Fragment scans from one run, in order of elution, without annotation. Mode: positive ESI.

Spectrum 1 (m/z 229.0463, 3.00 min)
mass: 111.135, 115.038, 133.110, 135.121, 151.050, 152.953, 154.932, 178.919, 181.118, 183.034, 184.945, 186.881, 193.115, 197.036, 208.810, 209.107, 210.114, 211.058
Intensity: 12, 12, 11, 10, 12, 10, 15, 10, 59, 15, 14, 11, 18, 78, 18, 100, 10, 41

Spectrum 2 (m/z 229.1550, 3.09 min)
mass: 147.069, 149.108, 153.090, 154.946, 166.974, 170.960, 181.064, 185.001, 185.904, 186.924, 191.166, 193.055, 197.100, 199.024, 209.105, 210.038, 211.136, 221.742
Intensity: 11, 11, 14, 9, 9, 9, 39, 19, 23, 12, 38, 19, 23, 8, 100, 17, 9, 10

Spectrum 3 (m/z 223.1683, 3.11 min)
mass: 119.114, 121.131, 137.091, 145.124, 147.060, 151.083, 161.181, 162.119, 163.139, 164.116, 173.026, 177.162, 179.127, 181.004, 191.098, 203.116, 204.134, 205.064
Intensity: 9, 14, 15, 25, 12, 45, 9, 12, 16, 69, 22, 28, 45, 10, 93, 45, 19, 100

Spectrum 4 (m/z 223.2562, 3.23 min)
mass: 119.116, 121.101, 123.038, 135.175, 145.072, 147.110, 151.102, 163.060, 164.097, 165.147, 173.077, 177.085, 179.104, 181.049, 191.064, 203.162, 204.075, 205.083
Intensity: 8, 10, 4, 8, 19, 14, 43, 14, 45, 5, 16, 20, 45, 10, 100, 25, 10, 76

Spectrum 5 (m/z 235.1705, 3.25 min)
mass: 131.124, 135.122, 144.035, 147.113, 149.110, 157.085, 159.108, 175.069, 176.073, 185.058, 189.125, 189.926, 191.089, 193.092, 203.071, 207.083, 215.992, 217.068
Intensity: 32, 24, 22, 37, 25, 42, 100, 96, 37, 26, 93, 24, 99, 19, 54, 47, 22, 57

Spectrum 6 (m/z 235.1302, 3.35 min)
mass: 123.111, 131.045, 147.082, 151.037, 157.088, 159.077, 161.112, 165.024, 175.094, 176.096, 185.026, 189.075, 189.967, 191.110, 193.147, 203.072, 207.082, 217.201
Intensity: 15, 17, 26, 16, 43, 100, 33, 20, 77, 48, 36, 69, 37, 88, 33, 63, 37, 45

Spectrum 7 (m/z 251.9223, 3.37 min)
mass: 139.053, 147.020, 164.046, 175.029, 178.137, 190.118, 191.009, 205.053, 206.069, 207.099, 208.121, 209.103, 210.111, 215.032, 219.048, 232.086, 233.099, 234.024
Intensity: 5, 7, 6, 4, 7, 4, 4, 6, 26, 6, 13, 100, 7, 5, 12, 20, 32, 5

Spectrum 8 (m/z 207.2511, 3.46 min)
mass: 119.032, 123.073, 137.077, 143.043, 145.145, 147.047, 161.067, 163.072, 165.062, 166.005, 175.145, 177.163, 179.093, 186.989, 189.049, 191.118
Intensity: 2, 10, 16, 1, 5, 9, 31, 4, 100, 1, 4, 4, 70, 2, 60, 2

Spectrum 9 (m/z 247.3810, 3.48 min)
mass: 120.055, 133.040, 134.074, 151.966, 153.117, 160.965, 185.107, 188.960, 195.040, 196.073, 200.094, 203.102, 203.804, 213.007, 217.111, 227.040, 228.070, 229.046
Intensity: 40, 8, 6, 10, 8, 11, 20, 11, 100, 19, 9, 14, 8, 23, 32, 80, 40, 24

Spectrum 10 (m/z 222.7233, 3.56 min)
mass: 123.111, 135.030, 149.052, 151.070, 152.130, 161.077, 163.017, 164.068, 173.029, 175.116, 177.149, 187.045, 188.986, 191.048, 193.036, 194.022, 203.024, 205.062
Intensity: 4, 2, 2, 100, 6, 6, 10, 1, 2, 1, 2, 20, 2, 9, 47, 2, 2, 13

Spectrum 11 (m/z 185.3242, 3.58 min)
mass: 112.077, 125.036, 139.054, 140.838, 141.889, 153.144, 157.178, 158.954, 159.998, 163.012, 164.175
Intensity: 100, 21, 100, 23, 23, 13, 37, 14, 13, 77, 17

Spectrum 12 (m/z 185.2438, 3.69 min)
mass: 109.052, 111.959, 123.104, 125.123, 137.135, 139.077, 141.923, 147.084, 151.028, 156.053, 165.018, 165.208, 169.033
Intensity: 11, 42, 17, 19, 100, 33, 57, 47, 28, 34, 93, 29, 3

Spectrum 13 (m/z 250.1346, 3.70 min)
mass: 135.110, 159.089, 165.091, 171.034, 174.014, 175.077, 176.125, 187.038, 188.059, 189.055, 191.118, 204.156, 206.143, 207.060, 221.069, 231.074, 232.099, 233.067
Intensity: 3, 4, 8, 2, 5, 3, 3, 5, 2, 5, 20, 6, 100, 99, 3, 3, 20, 18

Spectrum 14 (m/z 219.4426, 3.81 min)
mass: 105.111, 109.129, 119.159, 121.101, 131.108, 133.123, 145.101, 159.090, 173.153, 175.108, 177.170, 191.174, 201.129, 202.157
Intensity: 2, 3, 3, 2, 5, 5, 11, 9, 8, 11, 39, 1, 100, 3

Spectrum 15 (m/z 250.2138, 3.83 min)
mass: 135.162, 138.920, 139.123, 165.145, 173.069, 175.087, 187.023, 189.126, 191.099, 203.168, 204.126, 205.069, 206.125, 207.073, 217.170, 231.194, 232.128, 233.089
Intensity: 4, 6, 4, 8, 4, 4, 7, 5, 22, 4, 4, 15, 95, 100, 5, 9, 40, 20

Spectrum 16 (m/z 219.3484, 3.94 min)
mass: 109.068, 119.089, 123.053, 131.155, 133.092, 145.069, 147.108, 149.110, 157.022, 159.113, 163.042, 173.165, 175.112, 177.189, 178.053, 191.101, 201.153, 202.084
Intensity: 2, 9, 2, 8, 4, 18, 2, 2, 3, 18, 3, 5, 8, 42, 2, 3, 100, 3

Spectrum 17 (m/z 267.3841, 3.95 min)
mass: 161.107, 163.128, 164.108, 173.073, 175.064, 177.146, 187.083, 189.064, 191.058, 193.030, 205.051, 206.094, 207.080, 208.076, 223.077, 224.101, 249.056, 250.033
Intensity: 12, 23, 4, 8, 8, 4, 24, 5, 10, 4, 54, 4, 57, 7, 100, 5, 45, 4

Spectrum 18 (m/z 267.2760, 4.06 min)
mass: 111.128, 139.017, 163.083, 173.078, 177.153, 187.070, 189.054, 191.014, 195.021, 205.066, 206.082, 207.047, 221.079, 223.076, 224.060, 225.040, 247.059, 249.077
Intensity: 46, 8, 16, 8, 8, 19, 9, 11, 9, 100, 11, 50, 15, 94, 13, 7, 10, 89

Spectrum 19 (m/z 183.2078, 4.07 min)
mass: 139.147, 141.021, 153.021, 163.075, 164.021
Intensity: 100, 80, 35, 26, 43

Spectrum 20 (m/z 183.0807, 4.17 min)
mass: 121.084, 125.079, 140.022, 142.084, 162.936, 163.139, 164.052, 165.166
Intensity: 14, 7, 100, 7, 17, 26, 13, 24

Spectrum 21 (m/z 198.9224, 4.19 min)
mass: 108.146, 123.047, 135.046, 137.074, 139.053, 151.171, 158.920, 161.052, 165.021, 169.052, 179.030, 181.209
Intensity: 12, 36, 23, 14, 14, 57, 24, 9, 10, 100, 10, 15

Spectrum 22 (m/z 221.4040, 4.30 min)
mass: 119.088, 137.084, 139.124, 145.097, 151.101, 159.112, 161.104, 165.160, 173.083, 175.097, 177.129, 179.086, 188.930, 193.046, 201.132, 202.088, 203.084, 205.006
Intensity: 5, 19, 13, 17, 47, 16, 38, 11, 11, 12, 48, 34, 5, 77, 100, 12, 10, 12

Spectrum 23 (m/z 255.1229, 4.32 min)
mass: 109.143, 137.095, 155.075, 163.018, 165.066, 167.009, 175.104, 177.112, 191.038, 193.051, 195.061, 207.112, 208.948, 211.132, 219.052, 235.075, 237.081, 238.225
Intensity: 2, 16, 4, 13, 2, 4, 6, 5, 3, 31, 15, 3, 3, 4, 100, 12, 42, 2

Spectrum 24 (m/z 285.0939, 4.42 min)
mass: 139.083, 167.101, 169.057, 183.038, 184.044, 195.026, 196.049, 197.059, 205.053, 207.116, 221.063, 223.075, 225.078, 226.063, 239.073, 249.084, 267.090, 268.082
Intensity: 14, 11, 19, 100, 6, 66, 9, 40, 7, 25, 7, 8, 79, 8, 5, 6, 59, 7

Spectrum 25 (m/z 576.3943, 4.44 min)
mass: 183.134, 211.111, 212.128, 223.095, 251.133, 252.116, 291.119, 292.099, 307.085, 326.155, 327.163, 414.058, 414.342, 439.236, 461.240, 462.277, 505.056, 558.285
Intensity: 24, 42, 6, 10, 60, 8, 14, 8, 10, 98, 23, 7, 23, 9, 100, 33, 17, 7

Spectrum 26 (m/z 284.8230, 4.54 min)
mass: 139.063, 167.054, 169.088, 183.033, 195.069, 196.048, 197.072, 205.074, 207.102, 219.063, 221.173, 223.064, 225.063, 237.068, 238.139, 253.048, 265.046, 267.092
Intensity: 15, 5, 12, 39, 29, 5, 15, 5, 14, 5, 4, 8, 33, 100, 5, 10, 10, 32

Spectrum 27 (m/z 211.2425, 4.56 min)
mass: 107.094, 116.052, 117.077, 119.065, 123.073, 133.047, 137.094, 141.019, 145.063, 151.164, 161.057, 164.193, 165.057, 167.046, 175.065, 189.064, 191.167, 193.052
Intensity: 3, 3, 8, 20, 54, 6, 3, 34, 13, 4, 19, 3, 4, 4, 72, 5, 6, 100

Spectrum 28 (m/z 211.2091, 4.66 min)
mass: 107.053, 109.037, 113.078, 117.139, 123.152, 137.014, 139.084, 149.084, 151.049, 152.053, 153.027, 161.053, 165.067, 169.022, 175.054, 177.053, 179.115, 193.039
Intensity: 1, 8, 8, 2, 7, 3, 5, 3, 14, 4, 4, 2, 19, 4, 5, 4, 1, 100

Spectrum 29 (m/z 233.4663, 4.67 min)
mass: 145.147, 157.052, 169.991, 171.990, 173.065, 174.052, 175.157, 184.178, 185.986, 187.039, 189.069, 190.053, 203.097, 210.928, 213.054, 215.036, 216.007, 231.084
Intensity: 55, 24, 34, 17, 85, 20, 93, 30, 76, 37, 46, 21, 100, 37, 31, 57, 34, 31

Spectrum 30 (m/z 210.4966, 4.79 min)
mass: 109.116, 131.053, 135.053, 138.971, 149.174, 152.991, 167.083, 178.084, 180.959, 191.081, 193.115
Intensity: 10, 51, 10, 28, 34, 50, 100, 9, 17, 4, 27

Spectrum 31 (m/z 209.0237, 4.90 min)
mass: 107.022, 119.099, 131.128, 133.053, 148.066, 149.041, 151.121, 153.024, 161.096, 163.116, 165.100, 166.082, 167.034, 175.052, 177.004, 179.067, 179.984, 189.105
Intensity: 5, 6, 31, 13, 28, 6, 29, 12, 19, 65, 16, 6, 10, 100, 10, 12, 6, 49

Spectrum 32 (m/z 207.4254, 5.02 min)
mass: 123.090, 131.141, 135.070, 136.147, 146.897, 148.064, 159.085, 161.089, 161.991, 163.079, 165.036, 173.002, 175.057, 177.027, 179.120, 187.102, 188.109, 189.075
Intensity: 16, 26, 7, 6, 7, 23, 8, 27, 6, 51, 100, 15, 67, 8, 32, 17, 6, 49

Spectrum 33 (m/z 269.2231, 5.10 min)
mass: 111.120, 141.073, 163.102, 165.064, 173.057, 175.127, 177.087, 179.112, 181.085, 191.124, 195.119, 205.106, 207.098, 209.103, 219.053, 225.071, 233.075, 251.087
Intensity: 15, 43, 7, 25, 7, 14, 9, 11, 10, 10, 8, 9, 61, 67, 26, 46, 33, 100

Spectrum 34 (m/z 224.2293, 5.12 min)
mass: 111.108, 145.015, 146.142, 147.131, 153.079, 159.022, 167.093, 172.956, 177.106, 178.053, 179.108, 179.891, 181.072, 191.080, 192.078, 195.062, 205.096, 206.069
Intensity: 2, 4, 2, 18, 3, 1, 1, 4, 7, 2, 28, 3, 10, 12, 6, 2, 100, 11

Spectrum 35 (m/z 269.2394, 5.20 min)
mass: 111.151, 139.078, 141.070, 165.102, 175.103, 179.111, 181.116, 195.061, 205.193, 207.088, 208.132, 209.108, 219.080, 225.095, 233.044, 249.106, 251.075, 252.106
Intensity: 8, 15, 29, 22, 9, 9, 9, 6, 10, 57, 12, 55, 18, 42, 38, 6, 100, 6

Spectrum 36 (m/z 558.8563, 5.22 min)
mass: 287.146, 289.107, 290.126, 291.081, 292.080, 536.522
Intensity: 1, 13, 2, 100, 12, 1

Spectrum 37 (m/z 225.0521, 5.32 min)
mass: 105.083, 109.057, 113.086, 123.099, 137.059, 139.040, 147.029, 151.119, 165.079, 173.000, 175.072, 179.083, 181.067, 183.128, 189.050, 193.044, 205.044, 207.063
Intensity: 9, 15, 35, 15, 21, 11, 13, 14, 65, 7, 21, 42, 8, 13, 7, 9, 36, 100

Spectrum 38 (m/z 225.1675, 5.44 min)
mass: 105.100, 113.079, 121.104, 137.151, 139.103, 147.027, 151.093, 153.139, 165.098, 175.079, 177.025, 179.084, 181.031, 191.053, 193.077, 205.045, 206.056, 207.117
Intensity: 4, 8, 5, 5, 3, 10, 5, 3, 21, 11, 4, 21, 12, 5, 5, 33, 4, 100

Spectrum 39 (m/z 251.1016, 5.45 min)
mass: 111.086, 139.059, 141.064, 161.115, 173.103, 175.110, 177.107, 181.045, 189.106, 191.082, 195.069, 205.056, 207.063, 209.093, 217.049, 218.068, 219.057, 233.080
Intensity: 10, 72, 46, 9, 15, 26, 8, 9, 12, 11, 11, 18, 56, 100, 67, 9, 41, 33

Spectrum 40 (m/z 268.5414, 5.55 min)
mass: 111.114, 131.125, 139.074, 141.075, 165.067, 175.115, 181.123, 185.072, 195.162, 205.090, 207.069, 209.104, 219.079, 225.046, 233.112, 237.072, 249.067, 251.093
Intensity: 10, 7, 10, 36, 13, 9, 10, 11, 10, 12, 47, 49, 26, 41, 22, 12, 16, 100

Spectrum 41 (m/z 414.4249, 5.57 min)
mass: 137.128, 150.125, 231.933, 233.080, 251.165, 253.129, 276.192, 341.169, 353.051, 377.106, 378.103, 382.258, 385.216, 394.269, 395.134, 396.171, 397.201, 412.299
Intensity: 7, 11, 7, 17, 10, 6, 8, 8, 11, 22, 9, 11, 11, 17, 100, 27, 33, 14

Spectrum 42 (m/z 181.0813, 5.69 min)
mass: 123.022, 125.116
Intensity: 59, 100

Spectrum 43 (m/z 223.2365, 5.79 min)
mass: 111.007, 135.038, 145.097, 147.069, 149.067, 151.086, 151.897, 153.096, 163.123, 172.937, 173.115, 177.076, 179.093, 181.051, 181.992, 189.022, 191.020, 205.080
Intensity: 3, 2, 2, 8, 2, 3, 2, 3, 2, 2, 3, 7, 2, 100, 2, 2, 2, 13

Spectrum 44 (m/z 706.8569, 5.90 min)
mass: 326.147, 366.164, 380.329, 381.257, 382.241, 384.296, 398.306, 399.315, 528.523, 560.351, 561.392, 562.352, 691.367
Intensity: 2, 4, 10, 5, 2, 2, 28, 15, 3, 100, 47, 17, 2

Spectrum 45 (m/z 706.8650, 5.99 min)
mass: 367.345, 380.266, 381.283, 398.318, 399.352, 400.377, 560.347, 561.382, 562.387
Intensity: 1, 4, 2, 31, 9, 1, 100, 34, 7

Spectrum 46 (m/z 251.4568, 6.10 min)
mass: 139.043, 145.097, 167.089, 168.056, 169.059, 173.091, 174.076, 177.114, 187.161, 189.071, 190.062, 191.092, 201.053, 205.112, 209.083, 218.082, 233.099, 234.067
Intensity: 51, 5, 3, 3, 3, 11, 8, 5, 4, 6, 3, 4, 4, 54, 4, 3, 100, 6

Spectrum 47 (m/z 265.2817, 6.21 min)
mass: 139.061, 144.992, 175.065, 177.120, 191.072, 203.080, 204.084, 215.168, 219.064, 247.067, 248.078
Intensity: 11, 2, 4, 5, 5, 100, 7, 1, 4, 78, 8

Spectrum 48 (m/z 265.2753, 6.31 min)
mass: 125.155, 135.033, 139.043, 141.086, 159.095, 175.122, 177.100, 187.126, 191.073, 203.102, 204.099, 214.967, 219.085, 247.064, 248.054, 256.053
Intensity: 1, 3, 13, 2, 2, 4, 6, 1, 4, 100, 10, 1, 4, 86, 6, 1

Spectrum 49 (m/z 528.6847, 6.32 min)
mass: 203.088, 247.069, 265.101, 273.120, 274.110, 275.079, 276.066, 277.134, 278.161, 292.013, 294.067, 402.071, 509.093, 510.172, 511.125
Intensity: 2, 3, 30, 5, 4, 100, 15, 28, 2, 1, 5, 1, 1, 1, 3

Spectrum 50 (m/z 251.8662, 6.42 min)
mass: 111.139, 139.035, 141.111, 145.068, 149.133, 153.026, 167.080, 173.056, 175.112, 177.125, 205.138, 208.098, 209.094, 210.085, 219.059, 223.084, 233.094, 234.081
Intensity: 4, 25, 13, 4, 4, 4, 5, 9, 5, 5, 39, 6, 86, 11, 6, 4, 100, 9

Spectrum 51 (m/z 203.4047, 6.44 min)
mass: 105.105, 107.076, 109.120, 119.123, 121.075, 123.116, 124.085, 133.149, 135.170, 145.119, 147.061, 159.145, 160.147, 161.085, 174.822, 175.106
Intensity: 20, 18, 33, 38, 12, 44, 1, 28, 1, 9, 100, 5, 2, 46, 1, 6

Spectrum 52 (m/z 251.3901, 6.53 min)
mass: 111.113, 139.066, 141.034, 163.157, 165.107, 169.080, 173.097, 175.074, 177.101, 181.068, 195.076, 205.060, 207.084, 209.092, 219.077, 223.071, 233.110, 234.112
Intensity: 10, 16, 44, 7, 7, 15, 6, 10, 14, 41, 7, 100, 17, 70, 20, 7, 64, 8

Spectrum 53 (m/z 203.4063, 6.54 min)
mass: 105.068, 109.121, 112.053, 114.977, 119.151, 121.090, 123.141, 131.053, 133.061, 146.051, 147.102, 159.089, 159.928, 161.111, 173.161, 174.948, 187.959
Intensity: 24, 20, 2, 3, 25, 9, 40, 6, 16, 5, 100, 8, 6, 40, 10, 9, 4

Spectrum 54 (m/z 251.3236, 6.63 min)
mass: 111.073, 139.056, 141.072, 147.078, 165.020, 168.061, 169.091, 173.069, 177.113, 181.071, 191.078, 201.054, 205.052, 207.091, 209.091, 219.052, 231.032, 233.107
Intensity: 9, 27, 26, 9, 7, 6, 12, 7, 11, 26, 10, 6, 82, 20, 100, 10, 7, 62

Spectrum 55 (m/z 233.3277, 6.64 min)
mass: 131.067, 133.037, 139.111, 145.120, 147.082, 159.076, 163.184, 173.061, 174.083, 175.118, 177.075, 187.126, 189.107, 191.077, 201.050, 203.115, 205.073, 215.098
Intensity: 5, 6, 7, 46, 10, 7, 8, 92, 10, 5, 5, 15, 20, 66, 75, 9, 100, 7

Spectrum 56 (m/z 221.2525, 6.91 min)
mass: 121.164, 123.105, 137.144, 147.152, 148.110, 157.080, 161.106, 165.091, 175.129, 176.111, 177.110, 179.138, 183.075, 184.036, 185.056, 193.100, 203.066, 204.035
Intensity: 2, 7, 9, 31, 2, 2, 7, 100, 76, 1, 5, 2, 98, 6, 2, 2, 70, 2

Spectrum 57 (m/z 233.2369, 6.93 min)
mass: 123.037, 131.069, 145.092, 147.062, 149.046, 159.009, 163.077, 173.085, 174.117, 177.062, 187.094, 189.065, 191.076, 201.058, 203.115, 205.095, 215.061, 219.085
Intensity: 4, 5, 36, 8, 5, 8, 13, 100, 19, 9, 13, 12, 58, 62, 5, 93, 7, 11

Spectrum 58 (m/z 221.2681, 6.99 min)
mass: 107.068, 123.116, 147.135, 157.162, 161.092, 165.112, 166.108, 175.121, 176.114, 177.126, 183.072, 184.061, 185.131, 193.171, 201.152, 203.072
Intensity: 1, 6, 25, 1, 6, 100, 4, 64, 2, 5, 94, 3, 4, 1, 1, 62

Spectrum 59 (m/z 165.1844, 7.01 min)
mass: 107.020, 107.337, 120.613, 145.080
Intensity: 47, 100, 44, 31

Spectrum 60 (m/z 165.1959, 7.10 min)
mass: 106.083, 107.101, 121.046, 135.117, 137.021, 145.146
Intensity: 7, 100, 19, 62, 7, 25

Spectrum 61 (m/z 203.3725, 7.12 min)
mass: 105.089, 107.145, 109.087, 113.053, 117.021, 119.078, 133.097, 142.991, 145.122, 147.094, 159.125, 161.054, 162.030, 164.959, 173.033, 175.103, 183.053, 184.975
Intensity: 51, 23, 37, 5, 4, 37, 100, 4, 16, 87, 15, 97, 6, 3, 9, 71, 3, 10

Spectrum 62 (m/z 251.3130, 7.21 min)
mass: 111.083, 133.088, 139.110, 141.036, 157.075, 175.104, 176.063, 177.125, 181.068, 189.133, 191.149, 201.068, 205.087, 207.093, 208.022, 209.103, 219.065, 233.089
Intensity: 11, 10, 9, 100, 12, 39, 8, 45, 60, 10, 5, 10, 6, 16, 6, 8, 19, 13

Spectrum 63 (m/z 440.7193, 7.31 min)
mass: 165.096, 183.074, 201.102, 221.092, 222.091, 267.082, 281.167, 283.240, 285.106, 289.174, 394.095, 395.260, 403.217, 405.259, 421.211, 422.288, 423.219, 424.191
Intensity: 4, 3, 2, 100, 4, 2, 5, 2, 2, 2, 2, 3, 2, 7, 10, 3, 18, 6

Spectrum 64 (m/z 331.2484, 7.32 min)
mass: 161.094, 177.172, 189.136, 201.156, 203.141, 207.096, 211.098, 221.103, 235.052, 253.141, 267.212, 271.175, 275.054, 277.144, 295.166, 311.203, 313.181, 314.206
Intensity: 10, 8, 17, 11, 8, 21, 8, 25, 14, 9, 7, 10, 8, 10, 53, 8, 100, 14

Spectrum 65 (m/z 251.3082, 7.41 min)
mass: 111.104, 139.026, 141.075, 145.099, 147.082, 174.131, 175.062, 177.070, 181.043, 189.085, 191.057, 205.152, 207.090, 209.117, 219.057, 220.016, 221.004, 233.080
Intensity: 2, 6, 15, 2, 2, 1, 3, 4, 4, 4, 2, 4, 2, 8, 100, 1, 1, 28

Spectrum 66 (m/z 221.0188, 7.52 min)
mass: 109.111, 121.087, 123.085, 125.068, 133.076, 137.107, 147.118, 159.072, 161.131, 163.068, 165.108, 173.168, 175.093, 177.072, 183.039, 185.074, 201.091, 203.164
Intensity: 5, 4, 23, 8, 4, 28, 24, 4, 7, 6, 100, 7, 30, 4, 63, 4, 3, 43

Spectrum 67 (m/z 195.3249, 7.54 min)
mass: 109.081, 117.058, 119.097, 121.136, 123.145, 133.077, 137.076, 149.147, 151.186, 152.178, 157.084, 161.050, 165.060, 167.053, 175.099, 175.928, 178.998
Intensity: 44, 70, 7, 29, 13, 7, 71, 10, 35, 27, 24, 49, 31, 11, 100, 19, 95

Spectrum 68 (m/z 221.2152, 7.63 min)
mass: 109.115, 121.127, 123.080, 125.053, 137.115, 145.089, 147.113, 161.111, 163.089, 165.096, 173.155, 175.093, 183.062, 183.814, 185.036, 193.098, 201.119, 203.097
Intensity: 7, 7, 22, 8, 24, 6, 38, 8, 5, 100, 6, 27, 58, 4, 6, 6, 8, 36

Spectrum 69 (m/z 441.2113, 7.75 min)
mass: 209.208, 265.156, 281.144, 283.139, 299.159, 311.226, 345.228, 375.248, 387.248, 393.275, 395.213, 403.203, 405.278, 411.245, 421.273, 422.225, 423.245, 424.259
Intensity: 7, 10, 7, 18, 6, 8, 8, 6, 7, 15, 7, 19, 22, 7, 63, 27, 100, 23

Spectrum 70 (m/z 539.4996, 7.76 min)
mass: 245.054, 261.056, 272.027, 273.126, 287.016, 289.040, 291.122, 317.103, 341.069, 365.142, 451.174, 465.091, 494.239, 495.152, 496.175, 497.190, 511.164, 521.132
Intensity: 26, 12, 9, 17, 10, 13, 10, 21, 14, 13, 28, 8, 13, 100, 46, 16, 16, 8

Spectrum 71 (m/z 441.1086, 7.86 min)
mass: 227.064, 281.162, 283.131, 285.151, 301.166, 309.212, 313.155, 337.235, 365.175, 387.221, 393.226, 403.266, 405.253, 406.241, 421.236, 422.191, 423.249, 424.284
Intensity: 15, 7, 8, 6, 6, 8, 9, 7, 6, 6, 16, 23, 27, 9, 100, 34, 88, 17

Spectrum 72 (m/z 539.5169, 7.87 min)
mass: 245.039, 261.032, 271.060, 272.082, 273.105, 274.121, 275.094, 287.073, 289.059, 291.089, 368.110, 465.066, 495.181, 496.178, 497.197, 520.219, 521.131, 522.244
Intensity: 37, 20, 16, 10, 26, 16, 17, 21, 30, 36, 10, 10, 100, 30, 84, 13, 11, 10

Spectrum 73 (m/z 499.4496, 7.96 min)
mass: 147.151, 203.056, 207.075, 235.098, 236.120, 247.065, 251.122, 273.130, 285.190, 409.154, 435.173, 437.177, 453.196, 454.182, 455.201, 463.146, 481.200, 482.192
Intensity: 5, 13, 10, 76, 6, 11, 7, 5, 7, 6, 8, 6, 100, 31, 11, 6, 82, 16

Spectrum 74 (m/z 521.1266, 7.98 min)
mass: 207.057, 251.117, 252.143, 257.070, 258.014, 269.120, 270.111, 273.070, 287.059, 288.074, 433.263, 475.210, 477.200, 478.207, 479.194, 501.178, 502.252, 503.162
Intensity: 3, 30, 4, 21, 4, 19, 5, 6, 100, 17, 8, 3, 57, 15, 11, 8, 3, 4

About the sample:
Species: Fungi
Acquired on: amaZon X
Preparation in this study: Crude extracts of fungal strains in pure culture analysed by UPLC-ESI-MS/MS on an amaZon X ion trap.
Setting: root endosphere isolate
Material: crude extract of pure fungal culture
Method: UPLC-ESI-MS/MS, amaZon X
Data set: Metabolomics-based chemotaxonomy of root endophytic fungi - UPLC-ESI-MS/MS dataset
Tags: Endophytes, Fungi
Accession: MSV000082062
